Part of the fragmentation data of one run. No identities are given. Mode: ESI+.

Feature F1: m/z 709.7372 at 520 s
<peaks>
215.124:46
438.277:51
467.296:54
495.262:81
525.347:44
551.325:250
554.368:69
559.514:95
560.515:45
583.389:50
607.390:216
608.397:104
663.454:244
664.461:115
691.465:38
706.475:47
707.485:42
709.738:1000
</peaks>

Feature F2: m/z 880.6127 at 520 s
<peaks>
685.433:42
826.328:36
837.826:34
838.062:38
840.084:135
840.331:239
840.584:244
840.840:159
841.084:100
841.337:53
860.929:198
861.266:310
861.600:149
861.930:77
862.266:50
876.600:39
877.103:52
880.613:1000
</peaks>

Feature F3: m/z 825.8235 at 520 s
<peaks>
176.041:74
438.283:93
467.304:61
493.318:97
493.658:58
513.001:70
641.424:91
685.428:65
686.436:118
779.529:80
783.524:74
786.549:63
805.787:65
808.811:82
822.586:74
823.046:61
823.549:71
825.820:1000
</peaks>

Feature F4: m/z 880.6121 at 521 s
<peaks>
217.048:42
217.083:52
467.300:39
685.441:45
837.822:53
840.081:98
840.335:185
840.582:264
840.833:193
841.087:92
841.329:49
860.930:165
861.265:189
861.601:142
861.935:94
862.270:39
877.614:39
880.612:1000
</peaks>

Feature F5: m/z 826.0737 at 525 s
<peaks>
268.980:65
496.323:73
512.674:59
612.917:76
642.441:60
685.444:62
686.438:97
699.473:72
700.484:61
757.530:68
779.537:89
783.775:58
786.535:68
805.041:58
805.303:65
822.551:64
823.303:72
826.074:1000
</peaks>

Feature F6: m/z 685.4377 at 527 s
<peaks>
685.437:1000
</peaks>

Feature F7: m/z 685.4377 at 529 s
<peaks>
685.437:1000
</peaks>

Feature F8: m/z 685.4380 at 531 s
<peaks>
685.438:1000
</peaks>

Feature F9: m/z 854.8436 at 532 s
<peaks>
438.284:190
496.327:188
685.438:225
686.443:186
816.053:268
840.082:386
840.334:557
840.581:684
840.843:457
841.081:270
851.095:377
851.344:883
851.592:603
851.840:362
852.082:404
852.570:396
852.838:240
854.844:1000
</peaks>

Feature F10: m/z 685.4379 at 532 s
<peaks>
519.257:6
685.437:1000
</peaks>

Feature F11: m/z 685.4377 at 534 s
<peaks>
685.438:1000
</peaks>

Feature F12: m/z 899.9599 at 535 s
<peaks>
840.338:168
840.594:85
840.832:90
841.093:101
854.591:107
854.843:176
855.094:149
855.346:118
855.596:93
880.276:320
880.616:472
880.947:330
881.289:139
881.615:126
895.950:96
896.305:80
897.837:98
899.962:1000
</peaks>

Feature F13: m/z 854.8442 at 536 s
<peaks>
438.278:170
816.304:113
840.081:319
840.333:479
840.585:550
840.840:288
841.086:159
841.334:111
851.087:195
851.341:522
851.591:655
851.845:302
852.089:238
852.331:338
852.583:255
853.080:136
853.325:153
854.844:1000
</peaks>

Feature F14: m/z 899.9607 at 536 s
<peaks>
840.328:135
840.832:63
854.588:61
854.846:175
855.093:199
855.344:153
855.598:161
855.844:99
880.277:366
880.614:512
880.947:359
881.285:192
881.618:116
895.958:100
896.294:65
898.088:85
898.330:60
899.964:1000
</peaks>

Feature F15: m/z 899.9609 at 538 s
<peaks>
554.369:84
840.080:101
840.583:177
840.827:86
841.087:82
854.593:186
854.844:255
855.098:359
855.353:230
855.593:114
880.277:539
880.613:667
880.944:261
881.284:245
881.621:134
896.294:98
897.829:94
899.962:1000
</peaks>

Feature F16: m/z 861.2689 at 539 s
<peaks>
525.846:59
641.438:44
815.811:53
816.060:63
816.306:72
825.558:47
825.810:55
826.074:55
826.324:88
840.086:117
840.333:174
840.587:321
840.838:259
841.092:130
841.331:71
841.829:75
857.575:49
861.265:1000
</peaks>

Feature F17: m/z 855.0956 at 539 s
<peaks>
808.551:149
816.075:119
840.082:494
840.331:635
840.581:502
840.837:623
841.075:281
851.093:129
851.338:510
851.587:676
851.839:620
852.096:379
852.331:228
852.585:245
852.832:198
853.088:183
853.324:199
855.094:1000
</peaks>

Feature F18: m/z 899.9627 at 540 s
<peaks>
438.278:75
840.088:137
840.330:120
840.585:128
853.073:77
854.595:93
854.854:177
855.096:158
855.339:75
855.595:126
880.279:434
880.613:660
880.946:319
881.279:184
881.619:92
895.952:81
896.291:106
899.961:1000
</peaks>

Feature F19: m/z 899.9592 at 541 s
<peaks>
840.083:53
840.332:97
840.581:114
840.832:148
841.087:71
854.596:74
854.841:236
855.107:84
855.349:190
855.585:56
855.832:67
880.285:335
880.609:506
880.947:322
881.280:148
895.959:88
896.293:65
899.960:1000
</peaks>

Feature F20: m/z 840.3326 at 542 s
<peaks>
409.758:48
454.961:43
473.972:63
512.671:43
686.437:52
699.474:44
794.040:44
794.283:54
794.539:49
825.820:84
826.071:92
826.320:56
826.573:49
837.573:57
837.816:55
838.065:56
838.319:66
840.334:1000
</peaks>

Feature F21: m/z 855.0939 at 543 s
<peaks>
825.821:142
840.078:278
840.329:707
840.581:646
840.830:508
841.084:210
841.327:165
851.094:187
851.336:327
851.589:722
851.840:478
852.086:311
852.324:334
852.572:297
852.832:187
853.077:302
853.579:223
855.094:1000
</peaks>

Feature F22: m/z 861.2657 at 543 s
<peaks>
757.517:75
816.055:78
816.292:60
816.554:69
819.556:58
825.816:96
826.070:59
826.323:58
826.578:84
840.085:157
840.330:422
840.581:551
840.834:407
841.083:154
841.336:151
841.577:73
841.832:60
861.264:1000
</peaks>

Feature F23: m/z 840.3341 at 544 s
<peaks>
415.932:51
467.299:46
473.978:52
493.320:43
493.659:43
686.441:80
709.741:43
794.288:80
797.544:44
825.575:96
825.823:93
826.076:85
837.576:50
837.831:87
838.068:71
838.320:70
838.568:66
840.334:1000
</peaks>

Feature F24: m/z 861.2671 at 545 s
<peaks>
496.320:88
815.816:108
816.057:160
816.296:93
820.053:84
825.582:124
825.821:176
826.078:179
826.323:112
840.090:194
840.334:586
840.580:821
840.835:515
841.083:332
841.331:108
841.824:103
857.813:90
861.266:1000
</peaks>

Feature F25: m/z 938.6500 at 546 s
<peaks>
438.283:61
854.594:47
854.851:52
855.080:49
880.277:789
880.613:1000
880.862:51
880.948:867
881.283:485
881.616:246
881.947:109
882.285:50
895.290:59
899.630:52
914.286:47
914.970:66
934.855:61
938.659:584
</peaks>

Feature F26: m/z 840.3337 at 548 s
<peaks>
473.976:78
493.320:86
512.672:68
686.447:93
757.525:58
793.546:55
794.286:80
825.578:63
825.827:118
826.072:110
826.322:78
826.568:98
836.842:58
837.814:73
838.074:53
838.315:90
838.572:61
840.330:1000
</peaks>

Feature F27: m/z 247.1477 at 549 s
<peaks>
83.020:33
107.024:109
124.054:1000
148.058:264
165.085:65
184.867:39
</peaks>

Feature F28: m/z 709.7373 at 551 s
<peaks>
184.863:36
186.972:39
228.963:47
495.260:34
496.328:37
551.338:40
607.393:58
608.393:42
612.402:41
663.452:67
665.958:50
666.210:74
666.455:51
666.703:81
691.981:68
706.478:63
706.731:52
709.736:1000
</peaks>

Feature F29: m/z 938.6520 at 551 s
<peaks>
240.946:66
840.581:59
852.326:49
855.345:51
861.588:46
880.281:999
880.613:1000
880.948:790
881.289:330
881.615:159
881.949:96
888.268:46
889.863:57
894.949:68
899.952:58
900.622:45
902.374:55
938.655:462
</peaks>

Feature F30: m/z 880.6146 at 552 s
<peaks>
157.074:18
496.826:18
525.341:21
554.370:24
815.561:19
840.080:44
840.337:106
840.595:67
840.835:101
841.087:36
841.344:19
841.568:24
860.916:22
861.255:29
877.855:27
878.351:23
878.593:38
880.614:1000
</peaks>

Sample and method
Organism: Paenibacillus
MS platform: impact HD
Medium: Nutrient Broth
Material: bacterial culture extract
Time: 96 h
Study: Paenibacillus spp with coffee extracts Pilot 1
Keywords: Paenibacillus, Coffee
Accession: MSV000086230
